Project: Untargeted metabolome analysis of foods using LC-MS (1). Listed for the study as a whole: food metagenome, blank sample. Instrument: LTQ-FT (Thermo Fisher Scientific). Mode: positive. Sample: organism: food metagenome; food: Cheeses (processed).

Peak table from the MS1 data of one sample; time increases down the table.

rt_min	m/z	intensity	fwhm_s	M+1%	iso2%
38.88	793.390	4.2e5	16	35	9
38.93	708.431	1.3e6	21	27	5
38.93	890.487	4.7e5	12	35	10
38.93	332.218	3.9e5	7	-	-
38.93	613.357	2.7e5	15	27	-
38.98	417.920	5.7e5	5	-	-
38.98	757.418	2.3e5	10	-	-
39.00	433.743	3.5e5	13	49	-
39.00	821.396	3.4e5	16	50	14
39.00	866.481	3.2e5	10	56	-
39.03	854.502	6.9e5	19	48	12
39.03	491.287	5.5e5	11	32	-
39.06	476.743	7.5e5	14	41	-
39.06	942.035	6.8e5	12	124	-
39.06	412.222	4.5e5	14	36	-
39.06	818.394	2.5e5	17	36	-
39.06	927.035	2.4e5	9	133	-
39.09	932.971	1.0e6	14	93	-
39.09	1203.630	8.4e5	13	54	16
39.09	1234.131	3.6e5	11	40	-
39.09	1076.481	2.3e5	17	58	-
39.12	917.972	7.6e5	13	81	-
39.12	952.483	4.1e5	14	47	-
39.12	690.515	3.1e5	15	-	-
39.12	613.786	3.1e5	13	-	-
39.12	947.970	3.0e5	11	72	-
39.12	826.353	2.7e5	13	36	-
39.12	1248.630	2.6e5	14	143	-
39.12	789.154	2.3e5	17	-	-
39.12	552.411	2.2e5	12	-	-
39.18	742.739	3.0e5	10	114	-
39.18	1008.501	2.7e5	13	87	-
39.24	818.454	8.2e5	11	82	-
39.24	431.229	5.9e5	31	21	-
39.24	1003.487	3.6e5	13	47	14
39.28	879.496	1.3e6	11	39	9
39.28	614.313	3.0e5	13	43	-
39.28	692.844	2.4e5	13	68	-
39.30	575.305	2.4e5	14	29	-
39.35	577.985	4.3e5	9	93	-
39.37	866.475	3.8e5	11	85	-
39.37	489.248	3.2e5	12	49	-
39.37	998.518	3.1e5	14	55	21
39.37	274.677	2.5e5	8	36	-
39.39	579.303	6.9e5	11	59	-
39.39	545.294	6.3e5	12	28	-
39.41	435.272	4.3e5	10	22	-
39.41	460.266	3.5e5	12	42	-
39.41	478.200	3.0e5	11	36	-
39.44	761.432	5.2e5	12	92	-
39.44	719.347	3.0e5	11	26	-
39.46	507.956	1.3e6	10	85	-
39.51	482.938	5.2e5	10	79	-
39.51	723.904	2.9e5	10	89	-
39.51	372.177	2.9e5	15	-	-
39.51	761.358	2.6e5	13	37	17
39.53	689.336	8.0e5	12	28	-
39.55	502.288	1.3e6	10	21	-
39.58	559.310	5.4e5	12	-	-
39.58	560.293	2.5e5	12	37	-
39.61	464.240	5.2e5	9	53	-
39.61	1030.515	3.1e5	14	47	14
39.61	746.359	2.8e5	19	36	-
39.63	859.443	1.2e6	13	32	11
39.63	488.247	2.8e5	16	-	-
39.63	604.832	2.8e5	11	43	-
39.63	703.353	2.8e5	19	-	-
39.63	919.935	2.4e5	11	98	-
39.66	850.480	4.3e5	11	17	-
39.66	486.111	4.0e5	10	59	-
39.66	613.798	3.8e5	13	-	-
39.66	690.518	3.5e5	24	-	-
39.66	662.350	2.6e5	10	-	-
39.66	701.384	2.5e5	11	-	-
39.66	552.418	2.3e5	24	-	-
39.69	970.883	1.3e6	17	191	-
39.69	490.278	6.4e5	17	15	-
39.69	971.531	5.9e5	10	-	-
39.69	975.489	5.5e5	13	50	-
39.69	970.864	5.1e5	8	-	-
39.69	843.093	5.0e5	19	-	-
39.69	1133.306	4.1e5	13	238	-
39.69	690.506	3.5e5	13	-	-
39.69	613.785	3.2e5	12	-	-
39.69	516.971	3.2e5	22	-	-
39.69	927.476	3.0e5	13	51	-
39.69	925.539	2.9e5	17	48	-
39.69	1090.626	2.6e5	12	-	-
39.69	610.564	2.3e5	21	-	-
39.69	518.835	2.3e5	19	-	-
39.69	847.062	2.3e5	19	-	-
39.71	583.734	9.4e5	13	-	-
39.71	852.440	6.7e5	10	-	-
39.71	486.278	4.2e5	13	-	-
39.71	562.950	4.1e5	18	-	-
39.71	614.737	4.1e5	18	15	-
39.71	750.201	3.8e5	21	-	-
39.71	612.644	3.7e5	18	-	-
39.71	690.533	3.5e5	8	-	-
39.71	517.715	3.5e5	21	-	-
39.71	613.809	3.4e5	8	-	-
39.71	659.293	3.4e5	11	-	-
39.71	519.209	3.2e5	22	33	-
39.71	562.070	3.2e5	19	-	-
39.71	748.639	3.1e5	18	-	-
39.71	560.319	3.1e5	18	-	-
39.71	747.085	3.1e5	18	-	-
39.71	561.193	2.9e5	18	-	-
39.71	673.218	2.7e5	15	-	-
39.71	789.148	2.6e5	24	-	-
39.71	789.182	2.6e5	8	-	-
39.71	1122.353	2.2e5	18	-	-
39.74	488.261	1.3e6	18	31	-
39.74	573.807	1.0e6	19	79	-
39.74	1096.090	6.6e5	12	115	-
39.74	964.820	4.0e5	19	-	-
39.74	660.303	3.6e5	19	23	-
39.74	962.240	3.5e5	21	-	-
39.74	568.623	3.5e5	13	114	-
39.74	677.018	3.4e5	17	-	-
39.74	967.414	3.3e5	21	-	-
39.74	1120.605	3.3e5	21	-	-
39.74	959.673	3.2e5	19	-	-
39.74	975.446	3.1e5	13	46	-
39.74	359.216	3.0e5	15	-	-
39.74	1124.107	3.0e5	18	-	-
39.74	488.250	2.8e5	19	-	-
39.74	1127.630	2.7e5	18	-	-
39.74	613.770	2.7e5	18	-	-
39.74	481.132	2.6e5	19	-	-
39.74	690.488	2.6e5	15	-	-
39.74	359.224	2.4e5	12	26	-
39.74	552.396	2.3e5	12	-	-
39.77	617.316	4.7e5	21	26	-
39.77	701.385	2.7e5	10	-	-
39.80	659.297	4.2e5	19	-	-
39.80	659.844	2.7e5	22	28	-
39.83	1317.681	3.2e5	27	77	30
39.86	877.445	3.2e5	13	54	-
39.86	1057.060	3.1e5	10	99	-
39.86	628.369	2.7e5	14	29	-
39.88	663.342	7.6e5	11	69	-
39.90	790.422	3.4e5	11	36	-
39.93	512.320	2.5e5	15	31	-
39.95	977.512	4.3e5	12	129	-
39.98	543.294	4.7e5	12	28	-
40.00	377.253	1.3e6	10	31	-
40.03	603.300	4.0e5	12	28	-
40.03	451.253	3.7e5	6	68	-
40.03	489.587	3.3e5	12	73	-
40.03	571.056	3.1e5	8	-	-
40.05	771.475	3.5e5	11	42	-
40.05	723.365	2.9e5	23	118	-
40.08	451.254	7.8e5	7	32	-
40.08	386.240	5.5e5	11	40	-
40.08	901.503	3.5e5	9	35	-
40.08	730.379	3.3e5	13	39	-
40.10	1140.590	2.5e5	14	90	24
40.13	818.392	3.6e5	16	35	-
40.16	668.257	5.5e5	16	68	-
40.16	716.364	5.1e5	14	31	-
40.21	457.243	5.9e5	9	37	-
40.21	723.367	2.8e5	14	-	-
40.24	510.719	3.5e5	8	17	-
40.24	388.725	2.3e5	9	28	-
40.26	641.815	2.2e5	13	71	-
40.29	718.310	1.1e6	14	34	7
40.29	860.464	5.0e5	22	38	-
40.32	906.994	1.3e6	9	110	-
40.32	877.455	7.5e5	11	33	11
40.34	814.448	9.5e5	12	34	8
40.34	594.315	7.4e5	14	25	6
40.37	1006.525	3.8e5	14	43	17
40.37	752.333	2.3e5	12	61	-
40.40	889.038	2.9e5	12	-	-
40.40	889.181	2.3e5	12	-	-
40.42	510.719	1.2e6	11	33	-
40.42	655.680	1.0e6	10	124	-
40.42	598.341	7.7e5	10	60	-
40.45	888.751	3.4e5	9	-	-
40.45	1036.709	3.1e5	12	79	-
40.45	481.757	3.1e5	10	47	-
40.45	983.018	2.9e5	10	100	-
40.45	889.322	2.8e5	8	-	-
40.45	1037.044	2.6e5	11	-	-
40.47	888.891	4.2e5	10	-	-
40.49	841.415	3.2e5	7	69	-
40.52	603.300	7.0e5	14	28	-
40.52	534.272	6.4e5	8	47	-
40.52	435.272	2.9e5	9	-	-
40.52	779.411	2.2e5	8	58	-
40.54	574.810	6.7e5	7	39	-
40.56	899.451	3.8e5	15	54	-
40.56	1160.048	2.9e5	8	98	-
40.56	962.960	2.7e5	9	108	-
40.56	453.226	2.7e5	6	-	-
40.56	331.692	2.7e5	11	44	-
40.59	662.359	3.7e5	13	-	-
40.59	668.837	3.3e5	12	79	-
40.59	795.406	2.7e5	20	39	-
40.61	681.852	4.6e5	13	29	-
40.61	279.170	2.7e5	9	-	-
40.61	905.522	2.6e5	10	40	-
40.64	560.773	9.3e5	15	57	-
40.64	843.093	7.3e5	18	-	-
40.64	562.950	6.6e5	16	-	-
40.64	453.738	6.0e5	10	30	-
40.64	614.737	5.9e5	18	-	-
40.64	613.775	5.7e5	13	-	-
40.64	517.715	5.6e5	18	-	-
40.64	519.210	5.2e5	18	30	-
40.64	747.085	4.9e5	13	-	-
40.64	516.971	4.8e5	18	-	-
40.64	748.639	4.8e5	12	-	-
40.64	562.070	4.7e5	16	-	-
40.64	603.334	4.2e5	13	-	-
40.64	905.988	4.0e5	10	-	-
40.64	481.132	3.6e5	15	-	-
40.64	563.832	3.5e5	15	-	-
40.64	847.063	3.3e5	18	-	-
40.64	518.835	3.0e5	18	-	-
40.64	424.934	3.0e5	16	-	-
40.64	424.924	2.8e5	6	-	-
40.64	845.073	2.7e5	13	-	-
40.64	613.689	2.7e5	16	-	-
40.64	479.848	2.5e5	15	-	-
40.64	454.746	2.4e5	12	-	-
40.64	394.570	2.4e5	8	-	-
40.64	1357.732	2.3e5	9	142	-
40.66	497.270	8.5e5	15	30	-
40.66	905.412	7.8e5	12	50	15
40.66	903.479	6.6e5	12	-	-
40.66	964.820	6.1e5	16	-	-
40.66	750.201	6.0e5	13	-	-
40.66	560.758	5.9e5	12	39	-
40.66	453.227	5.6e5	12	58	-
40.66	962.240	5.6e5	19	-	-
40.66	612.644	5.4e5	16	-	-
40.66	967.415	5.1e5	15	-	-
40.66	959.674	4.6e5	37	-	-
40.66	496.256	4.0e5	15	-	-
40.66	1124.107	4.0e5	16	-	-
40.66	673.218	3.9e5	18	-	-
40.66	675.747	3.8e5	18	-	-
40.66	1127.630	3.8e5	39	-	-
40.66	552.397	3.7e5	11	-	-
40.66	1122.354	3.3e5	16	-	-
40.66	610.564	3.2e5	16	-	-
40.66	1354.234	3.2e5	9	183	-
40.66	518.461	3.0e5	15	46	-
40.66	846.067	2.8e5	19	-	-
40.66	674.480	2.8e5	15	-	-
40.66	1125.866	2.8e5	18	-	-
40.66	394.575	2.7e5	15	-	-
40.66	517.767	2.5e5	6	-	-
40.66	559.448	2.3e5	16	-	-
40.66	615.790	2.3e5	16	-	-
40.66	671.960	2.2e5	16	-	-
40.69	611.389	1.2e6	15	26	-
40.69	682.372	7.9e5	12	117	-
40.69	901.947	6.7e5	11	113	-
40.69	682.361	5.0e5	9	108	-
40.69	561.193	4.4e5	18	-	-
40.69	677.019	4.3e5	18	-	-
40.69	901.911	4.3e5	11	101	-
40.69	544.960	4.0e5	9	70	-
40.69	279.171	3.5e5	12	-	-
40.69	552.407	3.5e5	16	-	-
40.69	839.159	3.2e5	13	-	-
40.69	1380.969	3.1e5	13	-	-
40.69	816.938	3.0e5	12	93	-
40.69	394.580	2.7e5	12	-	-
40.69	482.099	2.6e5	16	-	-
40.69	483.070	2.5e5	16	-	-
40.69	1353.989	2.5e5	18	-	-
40.69	450.503	2.5e5	15	-	-
40.69	483.720	2.3e5	19	-	-
40.71	613.789	5.4e5	16	-	-
40.71	690.510	5.3e5	19	-	-
40.71	789.150	4.2e5	19	-	-
40.71	712.359	2.7e5	10	60	-
40.71	920.670	2.3e5	16	-	-
40.74	601.678	4.6e5	12	99	-
40.74	332.205	2.6e5	4	-	-
40.74	517.768	2.4e5	6	-	-
40.76	665.371	5.3e5	7	-	-
40.76	962.436	4.1e5	24	-	-
40.76	948.483	3.1e5	12	76	-
40.79	884.459	3.9e5	13	55	-
40.79	798.775	2.5e5	9	92	-
40.81	886.499	3.5e5	10	161	-
40.81	485.769	2.3e5	8	-	-
40.83	665.375	7.8e5	6	-	-
40.83	665.626	6.4e5	7	-	-
40.83	532.501	5.2e5	8	-	-
40.83	532.702	4.5e5	6	-	-
40.83	665.124	4.1e5	13	40	-
40.83	532.301	3.9e5	10	-	-
40.83	665.871	2.9e5	10	-	-
40.83	532.902	2.5e5	8	-	-
40.86	737.822	8.0e5	18	-	-
40.86	748.918	4.4e5	11	90	-
40.86	738.423	3.9e5	20	-	-
40.86	833.970	3.8e5	8	102	-
40.86	801.949	3.4e5	11	85	-
40.86	615.519	3.3e5	8	-	-
40.88	922.277	5.8e5	18	-	-
40.88	614.852	4.6e5	12	-	-
40.88	690.496	4.6e5	11	-	-
40.88	613.777	4.4e5	10	-	-
40.88	699.430	3.6e5	10	-	-
40.88	424.928	2.5e5	18	-	-
40.88	394.577	2.5e5	17	-	-
40.90	615.019	8.3e5	18	80	-
40.90	650.808	8.1e5	17	69	-
40.90	922.026	5.9e5	17	75	-
40.90	737.621	5.4e5	14	-	-
40.90	921.776	2.6e5	20	-	-
40.90	999.511	2.4e5	11	95	-
40.93	1047.114	1.0e6	11	106	-
40.93	738.023	9.2e5	12	-	-
40.93	527.302	3.4e5	9	-	-
40.93	139.685	3.0e5	6	-	-
40.93	567.315	2.4e5	14	-	-
40.95	615.186	9.7e5	14	-	-
40.95	791.384	6.3e5	17	69	12
40.95	613.787	5.9e5	10	-	-
40.95	396.209	5.7e5	16	66	-
40.95	690.507	5.4e5	19	-	-
40.95	789.147	4.2e5	19	-	-
40.95	877.703	4.1e5	13	-	-
40.95	1120.607	4.0e5	26	-	-
40.95	615.521	3.0e5	8	-	-
40.95	698.862	3.0e5	14	-	-
40.95	877.302	2.8e5	11	-	-
40.95	1343.875	2.5e5	14	-	-
40.95	366.202	2.4e5	12	-	-
40.98	738.223	7.3e5	18	-	-
40.98	1140.148	6.7e5	12	111	-
40.98	613.807	4.2e5	16	-	-
40.98	560.320	4.0e5	23	-	-
40.98	1488.853	2.8e5	16	141	-
40.98	922.777	2.5e5	17	-	-
40.98	527.589	2.5e5	21	-	-
40.98	738.619	2.4e5	18	-	-
41.01	789.348	9.3e5	17	49	12
41.01	552.411	3.8e5	16	-	-
41.01	139.686	3.3e5	12	-	-
41.01	424.935	3.1e5	18	-	-
41.01	527.303	3.1e5	8	-	-
41.01	1178.630	2.4e5	8	102	-
41.01	1104.792	2.3e5	14	-	-
41.04	1132.116	6.9e5	12	138	-
41.04	522.610	2.5e5	11	-	-
41.04	424.940	2.4e5	21	-	-
41.07	783.379	5.5e5	13	75	-
41.07	394.583	3.3e5	20	-	-
41.07	738.414	2.6e5	24	-	-
41.12	1098.573	2.8e5	12	57	-
41.14	1285.711	3.4e5	10	64	30
41.14	613.582	3.4e5	10	54	-
41.14	613.779	2.9e5	7	-	-
41.14	613.330	2.4e5	10	71	-
41.16	587.341	6.8e5	12	23	-
41.16	623.994	6.0e5	12	88	-
41.16	1168.627	2.2e5	10	57	-
41.19	598.821	4.5e5	10	40	-
41.19	584.815	3.2e5	10	59	-
41.19	645.330	3.0e5	13	-	-
41.19	766.695	2.3e5	11	-	-
41.26	468.246	3.1e5	9	41	-
41.31	1368.693	9.9e5	11	74	29
41.31	660.374	7.6e5	11	70	-
41.31	463.275	4.1e5	7	-	-
41.31	880.907	3.9e5	12	75	-
41.33	1042.046	5.4e5	11	120	-
41.33	460.746	2.5e5	6	40	-
41.33	918.984	2.4e5	12	131	-
41.36	758.411	1.0e6	12	37	8
41.36	923.539	7.9e5	12	45	14
41.36	827.433	7.5e5	15	32	13
41.41	690.519	3.8e5	17	-	-
41.41	715.352	3.7e5	17	-	-
41.41	613.797	3.4e5	19	-	-
41.41	789.160	2.8e5	19	-	-
41.41	826.435	2.7e5	13	85	-
41.41	552.419	2.7e5	20	-	-
41.44	845.458	2.6e5	11	78	-
41.47	563.973	1.0e6	11	110	-
41.47	765.060	6.6e5	10	110	-
41.47	711.835	3.5e5	13	74	-
41.49	690.536	3.8e5	13	-	-
41.49	840.966	3.5e5	11	55	-
41.49	552.434	2.4e5	12	-	-
41.52	722.374	7.0e5	12	29	-
41.52	675.373	3.9e5	14	34	-
41.52	603.796	2.4e5	11	59	-
41.55	586.255	8.3e5	14	20	-
41.55	922.331	2.8e5	14	47	-
41.55	1154.627	2.5e5	11	45	25
